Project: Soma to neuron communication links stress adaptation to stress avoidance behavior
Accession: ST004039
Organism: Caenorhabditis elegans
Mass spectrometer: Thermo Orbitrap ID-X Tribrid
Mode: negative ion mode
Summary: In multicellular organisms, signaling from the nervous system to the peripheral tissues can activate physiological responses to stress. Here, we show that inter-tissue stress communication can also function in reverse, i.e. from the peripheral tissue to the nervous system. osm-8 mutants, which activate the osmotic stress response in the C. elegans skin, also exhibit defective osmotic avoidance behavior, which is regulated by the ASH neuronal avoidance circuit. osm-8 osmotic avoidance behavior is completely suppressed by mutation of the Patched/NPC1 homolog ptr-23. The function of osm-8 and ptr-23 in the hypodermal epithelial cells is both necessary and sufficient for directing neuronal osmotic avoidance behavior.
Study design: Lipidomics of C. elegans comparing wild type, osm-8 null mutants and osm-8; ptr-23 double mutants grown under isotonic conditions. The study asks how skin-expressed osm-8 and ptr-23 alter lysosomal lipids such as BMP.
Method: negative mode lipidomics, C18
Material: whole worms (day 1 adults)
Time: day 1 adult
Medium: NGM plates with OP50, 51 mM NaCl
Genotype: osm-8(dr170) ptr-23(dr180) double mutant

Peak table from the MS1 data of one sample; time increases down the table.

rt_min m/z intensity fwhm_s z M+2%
1.19 371.135 6.0e4 12 - -
1.19 359.244 5.8e4 9 - -
1.19 300.117 5.5e4 17 - -
1.19 321.192 5.3e4 24 - -
1.21 371.047 3.1e5 12 - -
1.21 309.207 2.2e5 21 - -
1.21 451.022 1.9e5 12 - -
1.21 287.150 1.6e5 42 - -
1.21 489.234 1.6e5 20 - -
1.21 427.055 1.5e5 21 - -
1.21 309.102 1.4e5 9 - -
1.21 385.178 1.4e5 14 - -
1.21 451.218 1.2e5 20 - -
1.21 489.270 1.2e5 23 - -
1.21 435.260 1.1e5 14 - -
1.21 275.165 1.1e5 15 - -
1.21 289.166 1.1e5 11 - -
1.21 549.291 1.1e5 12 - -
1.21 371.280 1.1e5 21 - -
1.21 476.192 1.0e5 11 - -
1.21 469.229 1.0e5 14 - -
1.21 274.138 9.5e4 17 - -
1.21 265.181 9.3e4 17 - -
1.21 419.265 9.2e4 27 - -
1.21 492.978 9.0e4 17 - -
1.21 355.168 8.9e4 11 - -
1.21 369.155 8.4e4 21 - -
1.21 319.212 7.9e4 15 - -
1.21 374.190 7.2e4 21 - -
1.21 577.286 7.2e4 18 - -
1.21 563.307 7.0e4 21 - -
1.21 492.209 6.9e4 12 - -
1.21 507.281 6.7e4 24 - -
1.21 551.271 6.1e4 20 - -
1.21 534.283 6.1e4 12 - -
1.21 413.327 5.8e4 24 - -
1.24 311.223 3.0e5 20 - -
1.24 510.989 1.9e5 15 1 -
1.24 299.006 1.9e5 12 - -
1.24 321.171 1.7e5 14 - -
1.24 343.212 1.5e5 40 - -
1.24 277.181 1.4e5 24 - -
1.24 291.091 1.3e5 12 - -
1.24 317.197 1.3e5 24 - -
1.24 253.181 1.1e5 26 - -
1.24 431.068 1.1e5 5 - -
1.24 413.291 1.1e5 21 - -
1.24 318.164 9.1e4 6 - -
1.24 387.275 8.0e4 35 - -
1.24 551.307 7.8e4 15 - -
1.24 453.322 7.2e4 23 - -
1.24 574.276 6.6e4 9 - -
1.24 381.009 6.4e4 9 - -
1.26 263.165 2.6e5 23 - -
1.26 325.148 9.7e4 12 - -
1.29 436.247 3.6e5 8 1 -
1.29 531.236 1.8e5 12 - -
1.29 514.018 7.3e4 12 - -
1.29 281.103 4.3e4 11 - -
1.31 499.171 1.3e5 9 - -
1.31 559.231 7.2e4 9 - -
1.34 448.095 2.1e5 21 1 -
1.34 447.064 2.0e5 17 1 -
1.34 499.092 9.0e4 14 - -
1.34 531.157 7.0e4 14 - -
1.34 353.152 5.8e4 9 - -
1.34 423.073 5.4e4 9 - -
1.36 413.197 2.4e5 12 - -
1.36 294.124 2.3e5 11 - -
1.36 279.109 1.1e5 9 - -
1.36 498.263 9.1e4 6 - -
1.39 297.153 4.8e4 9 - -
1.42 267.196 1.2e5 27 - -
1.42 487.233 4.2e4 9 - -
1.44 474.262 1.0e5 8 - -
1.44 545.173 4.8e4 14 - -
1.44 559.152 4.6e4 12 - -
1.47 360.046 1.4e5 12 - -
1.47 300.025 1.2e5 14 - -
1.47 361.044 1.2e5 12 - -
1.47 345.032 5.8e4 9 - -
1.47 487.209 4.6e4 11 - -
1.47 524.299 4.6e4 8 - -
1.49 574.315 1.0e5 12 - -
1.49 547.077 1.0e5 11 - -
1.54 467.243 1.7e5 15 1 -
1.54 450.262 1.6e5 9 - -
1.54 494.288 8.4e4 12 - -
1.54 291.196 7.7e4 27 - -
1.54 447.083 4.6e4 11 - -
1.57 334.919 5.7e4 9 - -
1.57 394.940 4.2e4 11 - -
1.59 315.196 3.6e5 17 1 -
1.59 313.078 2.9e5 12 - -
1.59 442.139 1.8e5 11 - -
1.59 415.120 1.3e5 12 - -
1.59 296.114 6.7e4 17 - -
1.59 314.077 6.4e4 11 - -
1.59 539.216 5.5e4 9 - -
1.59 493.136 5.3e4 12 - -
1.59 417.117 5.3e4 9 - -
1.59 271.207 4.4e4 12 - -
1.62 379.143 1.7e5 12 - -
1.62 297.047 1.0e5 14 - -
1.62 439.164 9.8e4 14 - -
1.62 525.201 7.1e4 14 - -
1.62 362.132 6.8e4 11 - -
1.64 754.393 1.0e5 23 1 -
1.64 385.063 4.3e4 11 - -
1.67 463.165 1.1e5 11 - -
1.67 294.069 4.2e4 14 - -
1.69 350.233 5.7e4 11 - -
1.72 311.169 1.5e5 14 - -
1.72 602.308 6.1e4 6 - -
1.72 279.196 4.3e4 34 - -
1.75 507.030 2.4e5 23 1 -
1.75 445.066 2.0e5 18 1 -
1.75 583.186 8.2e4 9 - -
1.75 453.156 7.7e4 9 - -
1.75 508.062 6.9e4 15 - -
1.75 476.278 6.8e4 8 - -
1.75 391.285 6.6e4 12 - -
1.75 575.108 4.6e4 9 - -
1.77 346.260 1.2e5 14 - -
1.77 682.333 1.1e5 14 1 -
1.77 389.254 4.4e4 46 - -
1.77 313.181 4.3e4 9 - -
1.80 271.228 3.5e5 21 1 -
1.80 314.234 2.9e5 12 1 -
1.80 270.215 1.1e5 44 - -
1.80 315.254 9.7e4 26 - -
1.80 283.080 5.9e4 20 - -
1.82 580.265 9.1e4 8 - -
1.82 375.042 5.2e4 12 - -
1.82 526.294 5.2e4 9 - -
1.82 448.227 4.9e4 56 - -
1.85 538.315 1.8e5 9 1 -
1.85 475.114 9.8e4 8 - -
1.85 591.338 4.8e4 99 - -
1.87 302.234 1.9e5 11 - -
1.87 698.367 9.3e4 23 - -
1.87 603.303 6.0e4 21 - -
1.87 296.223 4.3e4 9 - -
1.90 317.212 2.6e5 35 1 -
1.90 324.116 1.5e5 12 - -
1.90 353.152 5.1e4 8 - -
1.90 415.306 5.0e4 43 - -
1.90 369.122 4.6e4 8 - -
1.92 421.226 7.0e4 6 - -
1.92 365.109 4.2e4 12 - -
1.95 276.160 8.0e4 9 - -
1.95 464.278 7.8e4 8 - -
1.95 383.222 4.6e4 6 - -
1.97 474.262 2.8e5 12 1 -
1.97 436.247 9.7e4 8 - -
1.97 302.985 4.2e4 24 - -
2.00 462.262 1.2e5 6 - -
2.00 441.251 6.6e4 18 - -
2.03 526.315 1.9e5 9 1 -
2.03 303.153 9.7e4 11 - -
2.03 526.258 8.1e4 9 - -
2.03 340.249 6.7e4 9 - -
2.03 485.276 4.9e4 67 - -
2.05 293.212 3.4e5 20 1 -
2.05 564.330 9.3e4 12 - -
2.05 405.249 6.3e4 24 - -
2.08 644.403 6.0e4 17 - -
2.08 377.253 4.2e4 9 - -
2.10 325.184 2.1e5 11 1 -
2.10 376.249 1.0e5 15 - -
2.10 563.307 4.7e4 82 - -
2.13 281.212 7.2e4 84 - -
2.13 579.302 4.9e4 69 - -
2.13 565.286 4.7e4 30 - -
2.15 450.262 2.9e5 8 1 -
2.15 424.247 1.6e5 8 - -
2.15 268.228 1.1e5 12 - -
2.15 346.145 9.9e4 15 - -
2.15 321.243 9.7e4 26 - -
2.15 360.174 5.5e4 119 - -
2.18 473.283 2.7e5 38 1 -
2.18 351.166 1.8e5 12 - -
2.18 352.249 1.6e5 11 - -
2.18 534.283 5.0e4 9 - -
2.18 258.143 4.4e4 40 - -
2.20 552.330 3.7e5 9 1 -
2.20 374.044 2.2e5 12 - -
2.20 317.155 7.2e4 12 - -
2.20 559.276 5.1e4 82 - -
2.20 345.119 5.0e4 49 - -
2.23 375.042 1.7e5 12 - -
2.23 372.275 1.6e5 12 - -
2.23 312.254 1.1e5 9 - -
2.23 353.152 9.4e4 12 - -
2.23 310.239 8.1e4 11 - -
2.23 309.243 6.9e4 24 - -
2.23 445.066 5.1e4 9 - -
2.25 750.398 5.8e4 17 - -
2.30 378.265 2.3e5 12 1 -
2.30 292.090 7.1e4 15 - -
